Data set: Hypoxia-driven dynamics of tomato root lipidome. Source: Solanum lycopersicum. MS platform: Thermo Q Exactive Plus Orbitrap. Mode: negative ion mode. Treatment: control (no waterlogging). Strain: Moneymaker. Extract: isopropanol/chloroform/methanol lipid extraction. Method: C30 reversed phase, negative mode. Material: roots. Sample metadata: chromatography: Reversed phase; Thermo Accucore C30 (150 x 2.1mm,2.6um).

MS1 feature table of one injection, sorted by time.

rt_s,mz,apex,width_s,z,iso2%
1467,162.892,1.9e5,24,-,-
1467,142.928,1.7e5,24,-,-
1467,100.925,1.7e5,24,-,-
1467,190.888,1.6e5,24,-,-
1467,218.877,1.6e5,19,-,-
1467,189.920,1.5e5,25,-,-
1467,248.960,1.2e5,8,-,-
1467,187.888,1.2e5,21,-,-
1467,145.930,1.2e5,24,-,-
1467,184.889,1.1e5,23,-,-
1467,156.894,9.9e4,24,-,-
1467,911.683,9.4e4,6,-,-
1467,130.928,9.3e4,25,-,-
1467,806.649,8.1e4,6,-,-
1467,164.894,7.9e4,24,-,-
1467,258.901,7.8e4,23,-,-
1467,290.866,7.3e4,23,-,-
1467,299.919,7.1e4,24,-,-
1467,189.888,6.4e4,23,-,-
1467,644.181,6.1e4,11,-,-
1467,336.856,5.7e4,21,-,-
1467,173.925,5.5e4,24,-,-
1467,101.923,5.2e4,24,-,-
1468,112.945,2.1e5,13,-,-
1468,133.922,2.1e5,25,-,-
1468,916.702,2.0e5,10,1,18
1468,738.662,1.8e5,8,1,-
1468,136.890,8.6e4,19,-,-
1468,200.858,5.9e4,13,-,-
1470,134.893,2.8e5,21,-,-
1470,697.578,7.3e4,6,1,-
1470,112.972,5.3e4,13,-,-
1471,383.259,4.7e5,24,1,6
1471,209.849,7.9e4,18,-,-
1471,438.209,5.8e4,22,-,-
1471,208.848,5.1e4,17,-,-
1473,113.023,2.6e5,15,-,-
1473,112.980,1.9e5,27,-,-
1473,371.224,1.3e5,25,1,-
1473,212.849,1.3e5,19,-,-
1473,206.850,8.2e4,18,-,-
1473,210.848,8.0e4,21,-,-
1473,793.656,6.6e4,6,1,-
1475,146.922,3.5e5,246,-,-
1475,353.212,1.4e5,25,-,-
1475,118.935,6.3e4,24,-,-
1475,222.030,6.1e4,241,-,-
1476,415.224,1.9e5,25,1,-
1476,160.978,7.6e4,24,-,-
1478,117.927,4.5e5,25,1,-
1478,551.199,3.4e5,10,1,-
1478,138.018,3.2e5,53,-,-
1478,597.189,2.1e5,10,1,-
1478,114.933,1.9e5,25,-,-
1478,117.918,1.7e5,24,-,-
1478,248.960,1.3e5,11,-,-
1478,926.686,1.1e5,8,1,-
1478,407.169,1.1e5,24,1,-
1478,726.662,8.9e4,8,1,-
1478,160.917,8.4e4,23,-,-
1478,768.673,6.2e4,10,1,-
1480,226.978,5.1e5,10,-,-
1480,113.925,3.0e5,24,-,-
1480,643.179,9.7e4,11,-,-
1480,213.910,7.3e4,24,-,-
1480,288.865,5.3e4,21,-,-
1480,210.916,5.1e4,8,-,-
1481,997.748,1.7e5,7,1,19
1481,112.998,9.5e4,21,-,-
1481,845.651,6.6e4,7,1,-
1484,852.639,5.7e4,12,1,-
1485,806.649,6.9e4,12,-,-
1486,738.662,5.3e5,6,1,13
1487,145.049,3.9e5,7,-,-
1487,112.945,1.2e5,3,-,-
1488,817.651,5.1e4,7,1,-
1490,828.649,3.5e5,8,1,16
1490,112.946,1.6e5,8,-,-
1492,885.683,7.8e4,10,-,-
1492,176.912,7.1e4,17,-,-
1493,551.199,5.2e5,16,1,5
1493,597.189,3.4e5,16,1,11
1493,942.717,3.0e5,9,1,18
1493,180.972,1.3e5,16,-,-
1495,113.023,3.1e5,25,-,-
1495,159.893,1.4e5,19,-,-
1495,341.857,1.3e5,19,-,-
1495,130.928,9.7e4,21,-,-
1495,183.897,8.7e4,17,-,-
1495,186.887,7.4e4,18,-,-
1495,583.136,6.4e4,15,-,-
1495,118.935,5.9e4,19,-,-
1495,100.945,5.2e4,17,-,-
1495,206.883,5.2e4,21,-,-
1497,224.880,1.7e5,18,-,-
1497,342.855,1.7e5,16,-,-
1497,197.962,1.3e5,13,-,-
1497,187.888,1.3e5,18,-,-
1497,271.016,1.1e5,15,-,-
1497,332.827,8.0e4,11,-,-
1497,164.894,7.8e4,19,-,-
1497,112.971,6.0e4,10,-,-
1497,322.798,5.7e4,11,-,-
1498,112.945,2.5e5,16,-,-
1498,216.879,2.4e5,19,-,-
1498,112.980,2.3e5,32,-,-
1498,114.988,1.8e5,323,-,-
1498,221.878,1.7e5,18,-,-
1498,189.920,1.5e5,21,-,-
1498,290.866,1.2e5,15,-,-
1498,980.769,1.2e5,8,1,-
1498,407.169,1.2e5,19,-,-
1498,160.917,1.0e5,19,-,-
1498,131.914,9.1e4,18,-,-
1498,294.950,7.0e4,13,-,-
1498,280.898,5.8e4,11,-,-
1498,292.868,5.6e4,15,-,-
1498,286.865,5.2e4,13,-,-
1500,117.935,4.5e5,21,-,-
1500,222.878,4.3e5,18,-,-
1500,145.922,3.4e5,19,1,-
1500,219.878,2.8e5,18,-,-
1500,113.925,2.7e5,21,-,-
1500,118.923,2.4e5,16,-,-
1500,142.928,1.7e5,19,-,-
1500,156.894,1.3e5,19,-,-
1500,213.910,1.2e5,15,-,-
1500,118.925,1.1e5,19,-,-
1500,251.885,1.1e5,15,-,-
1500,319.873,1.0e5,10,-,-
1500,258.901,9.5e4,16,-,-
1500,299.919,9.1e4,17,-,-
1500,284.867,9.0e4,15,-,-
1500,189.888,7.9e4,19,-,-
1500,288.865,7.5e4,16,-,-
1500,241.856,7.5e4,13,-,-
1500,329.902,7.2e4,15,-,-
1500,210.916,6.8e4,15,-,-
1500,336.856,6.2e4,16,-,-
1500,289.866,5.4e4,15,-,-
1500,343.852,5.4e4,19,-,-
1500,102.930,5.1e4,17,-,-
1501,220.877,2.9e5,18,-,-
1501,437.206,2.7e5,18,1,-
1501,112.980,2.4e5,17,-,-
1501,160.973,2.0e5,21,-,-
1501,162.892,2.0e5,19,-,-
1501,101.932,1.9e5,21,-,-
1501,190.888,1.7e5,18,-,-
1501,160.892,1.5e5,19,-,-
1501,218.877,1.5e5,18,-,-
1501,188.887,1.4e5,18,-,-
1501,184.889,1.3e5,18,-,-
1501,643.179,1.1e5,17,1,-
1501,112.998,9.7e4,13,-,-
1501,161.893,8.9e4,18,-,-
1501,236.930,8.7e4,16,-,-
1501,192.890,8.1e4,16,-,-
1501,287.866,6.8e4,16,-,-
1501,200.858,6.3e4,13,-,-
1501,101.923,5.4e4,19,-,-
1501,180.883,5.3e4,19,-,-
1501,334.855,5.2e4,11,-,-
1503,188.100,9.1e4,259,-,-
1503,165.836,6.6e4,13,-,-
1503,112.972,5.8e4,17,-,-
1505,145.049,4.8e5,36,-,-
1505,134.893,3.2e5,18,-,-
1505,212.849,1.5e5,15,-,-
1505,210.848,1.1e5,16,-,-
1505,136.890,1.0e5,18,-,-
1505,209.849,1.0e5,15,-,-
1505,206.850,9.3e4,15,-,-
1505,208.848,7.2e4,16,-,-
1505,163.839,6.7e4,13,-,-
1505,214.846,5.2e4,8,-,-
1506,722.667,7.6e4,5,-,-
1510,752.678,2.3e5,7,1,-
1510,237.080,7.0e4,191,-,-
1512,885.683,5.4e5,7,1,19
1512,127.039,1.1e5,39,-,-
1513,112.997,8.4e4,7,-,-
1513,842.664,5.8e4,7,1,-
1515,859.667,2.1e5,6,1,24
1515,239.060,5.7e4,5,-,-
1516,236.083,1.8e5,628,-,-
1518,117.918,1.8e5,106,-,-
1518,112.997,1.0e5,11,-,-
1518,545.494,6.8e4,9,-,-
1518,112.991,6.5e4,75,-,-
1520,117.927,4.7e5,156,-,-
1520,156.980,3.2e5,75,-,-
1520,113.024,2.1e5,8,-,-
1520,740.678,1.7e5,6,1,-
1520,160.917,1.0e5,74,-,-
1520,130.928,8.9e4,114,-,-
1520,258.901,8.3e4,24,-,-
1520,287.866,8.2e4,22,-,-
1520,160.978,7.5e4,27,-,-
1520,243.853,7.0e4,18,-,-
1520,158.892,6.9e4,8,-,-
1520,234.929,5.9e4,22,-,-
1520,173.925,5.7e4,25,-,-
1520,331.829,5.1e4,19,-,-
1521,437.206,3.0e5,24,-,-
1521,112.980,2.5e5,26,-,-
1521,118.923,2.2e5,24,-,-
1521,133.922,2.1e5,114,1,-
1521,114.933,1.9e5,138,-,-
1521,106.917,8.5e4,185,-,-
1521,241.856,7.3e4,21,-,-
1521,583.136,6.3e4,19,-,-
1521,330.857,5.5e4,18,-,-
1523,138.018,3.5e5,31,-,-
1523,159.978,2.3e5,76,-,-
1523,165.836,9.0e4,21,-,-
1523,336.856,7.4e4,23,-,-
1523,200.858,5.8e4,21,-,-
1524,206.883,6.2e4,28,-,-
1526,407.169,1.4e5,24,-,-
1526,145.930,1.2e5,26,-,-
1526,299.919,1.0e5,24,-,-
1526,128.034,9.0e4,374,-,-
1526,194.883,5.6e4,22,-,-
1528,145.049,4.5e5,36,-,-
1528,112.980,2.4e5,32,-,-
1528,142.928,1.5e5,114,-,-
1528,168.835,6.7e4,19,-,-
1528,172.829,5.6e4,18,-,-
1528,333.856,5.2e4,24,-,-
1529,117.935,4.0e5,8,-,-
1529,145.922,3.3e5,113,-,-
1529,112.998,1.0e5,31,-,-
1529,163.839,9.0e4,21,-,-
1529,186.887,9.0e4,23,-,-
1529,644.181,6.5e4,22,-,-
1529,627.573,5.8e4,10,-,-
1529,134.921,5.7e4,114,-,-
1529,190.859,5.3e4,19,-,-
1531,271.016,1.3e5,21,-,-
1531,180.972,1.3e5,24,-,-
1531,201.113,1.3e5,1110,-,-
1531,197.962,1.2e5,13,-,-
1531,170.832,1.2e5,19,-,-
1531,251.885,9.3e4,11,-,-
1531,319.873,8.2e4,10,-,-
1531,294.950,7.9e4,11,-,-
1531,284.867,7.0e4,23,-,-
1531,173.868,7.0e4,21,-,-
1531,329.902,6.0e4,13,-,-
1531,332.827,5.8e4,13,-,-
1531,129.878,5.4e4,22,-,-
1531,322.798,5.3e4,16,-,-
1533,551.199,4.3e5,21,1,-
1533,127.039,1.1e5,19,-,-
1533,158.892,7.2e4,13,-,-
1533,210.916,6.8e4,24,-,-
1533,118.935,6.5e4,76,-,-
1533,292.868,6.3e4,21,-,-
1534,597.189,3.0e5,21,1,-
1534,643.178,1.2e5,26,-,-
1536,112.945,2.3e5,19,-,-
1536,885.683,2.0e5,6,1,-
1536,826.633,6.2e4,6,-,-
1541,239.059,1.3e5,6,-,-
1541,313.079,8.0e4,5,-,-
1541,754.693,7.8e4,6,1,-
1542,138.018,2.8e5,6,-,-
1546,868.680,8.3e4,6,1,-
1547,138.018,3.5e5,11,-,-
1547,136.890,1.5e5,16,-,-
1547,180.859,9.2e4,11,-,-
1549,117.935,4.3e5,136,-,-
1549,158.892,7.2e4,16,-,-
1549,336.856,6.9e4,24,-,-
1550,113.024,1.9e5,15,-,-
1550,127.039,1.3e5,37,-,-
1550,193.027,5.4e4,176,-,-
1552,147.920,2.1e5,94,-,-
1552,899.699,1.7e5,7,1,-
1552,341.857,1.4e5,24,-,-
1552,168.835,1.1e5,18,-,-
1552,319.873,1.0e5,18,-,-
1552,183.897,1.0e5,21,-,-
1552,190.859,9.9e4,10,-,-
1552,241.856,9.2e4,8,-,-
1552,284.867,8.9e4,23,-,-
1552,251.885,7.8e4,18,-,-
1552,329.902,6.4e4,18,-,-
1552,312.769,5.4e4,6,-,-
1554,197.962,3.1e5,8,-,-
1554,180.972,2.3e5,19,-,-
1554,163.839,1.6e5,15,-,-
1554,271.016,1.5e5,18,-,-
1554,170.832,1.5e5,16,-,-
1554,165.836,1.4e5,19,-,-
1554,342.855,1.2e5,26,-,-
1554,280.898,1.1e5,8,-,-
1554,294.950,9.3e4,16,-,-
1554,173.868,9.1e4,10,-,-
1554,195.024,9.1e4,10,-,-
1554,154.973,8.3e4,6,-,-
1554,172.829,8.1e4,10,-,-
1554,129.878,7.0e4,18,-,-
1554,192.856,7.0e4,8,-,-
1554,243.853,6.3e4,16,-,-
1554,246.852,6.2e4,6,-,-
1554,340.860,5.8e4,24,-,-
1554,314.097,5.4e4,10,-,-
1554,175.865,5.3e4,18,-,-
1557,887.698,3.4e5,6,1,-
1557,856.680,7.8e4,6,-,-
1559,641.588,3.4e5,8,1,-
1560,112.945,2.4e5,47,-,-
1560,112.980,2.3e5,31,-,-
1560,112.987,2.2e5,49,-,-
1560,311.223,5.8e4,267,-,-
1562,116.919,5.1e5,18,-,-
1562,597.189,2.7e5,10,1,-
1562,287.866,9.7e4,19,-,-
1562,289.866,6.2e4,24,-,-
1562,227.981,6.0e4,21,-,-
1562,292.868,5.2e4,24,-,-
1563,551.199,4.4e5,10,1,-
1563,437.206,2.4e5,32,1,-
1563,407.169,1.7e5,26,-,-
1563,583.136,6.7e4,23,-,-
1563,158.892,6.6e4,8,-,-
1565,112.980,2.3e5,42,-,-
1567,208.848,1.6e5,28,-,-
1567,214.846,9.9e4,29,-,-
1568,134.893,4.5e5,32,-,-
1568,145.049,4.3e5,47,-,-
1570,247.119,7.6e4,300,-,-
1571,135.894,6.0e4,29,-,-
1571,190.855,6.0e4,13,-,-
1573,882.696,1.7e5,7,1,-
1573,214.851,1.4e5,26,-,-
1573,112.998,1.2e5,42,-,-
1575,210.848,2.1e5,26,-,-
1575,158.892,6.0e4,13,-,-
1576,913.714,3.3e5,8,1,-
1576,655.603,1.1e5,11,1,-
1581,887.698,1.1e5,5,-,-
1583,116.919,5.2e5,39,-,-
1584,597.189,2.1e5,19,1,-
1584,643.178,8.7e4,18,1,-
1584,131.914,8.6e4,134,-,-
1588,261.914,2.7e5,81,-,-
1588,271.016,2.5e5,13,-,-
1588,280.898,1.7e5,8,-,-
1588,158.892,7.5e4,11,-,-
1588,322.798,5.1e4,6,-,-
1589,180.972,4.6e5,6,-,-
1589,220.877,4.2e5,57,-,-
1589,219.878,4.0e5,49,-,-
1589,163.839,3.0e5,10,-,-
1589,165.836,2.9e5,10,-,-
1589,154.973,2.8e5,6,-,-
1589,170.832,2.7e5,10,-,-
1589,224.880,2.7e5,45,-,-
1589,195.024,2.6e5,6,-,-
1589,241.856,2.0e5,8,-,-
1589,112.946,1.8e5,19,-,-
1589,183.897,1.6e5,10,-,-
1589,243.853,1.6e5,6,-,-
1589,173.868,1.6e5,8,-,-
1589,319.873,1.5e5,8,-,-
1589,172.829,1.4e5,8,-,-
1589,251.885,1.3e5,8,-,-
1589,129.878,1.2e5,6,-,-
1589,246.852,1.2e5,5,-,-
1589,190.859,1.1e5,10,-,-
1589,260.916,1.1e5,62,-,-
1589,186.887,1.1e5,47,-,-
1589,175.865,1.0e5,6,-,-
1589,294.950,9.2e4,10,-,-
1589,329.902,9.1e4,11,-,-
1589,397.889,8.5e4,6,-,-
1589,192.856,8.3e4,10,-,-
1589,320.060,8.1e4,8,-,-
1589,293.049,8.1e4,6,-,-
1589,167.833,7.5e4,10,-,-
1589,131.875,7.5e4,10,-,-
1589,174.828,7.5e4,8,-,-
1589,144.027,7.0e4,6,-,-
1589,146.965,6.2e4,11,-,-
1589,332.827,5.5e4,16,-,-
1589,139.907,5.4e4,13,-,-
1589,314.766,5.2e4,8,-,-
1591,216.879,3.7e5,49,-,-
1591,190.888,2.7e5,50,-,-
1591,218.877,2.3e5,52,-,-
1591,184.889,1.9e5,47,-,-
1591,239.059,1.1e5,8,-,-
1591,165.040,8.7e4,8,-,-
1591,313.079,8.5e4,10,-,-
1591,223.028,5.8e4,11,-,-
1596,182.861,5.6e4,10,-,-
1597,113.024,1.7e5,32,-,-
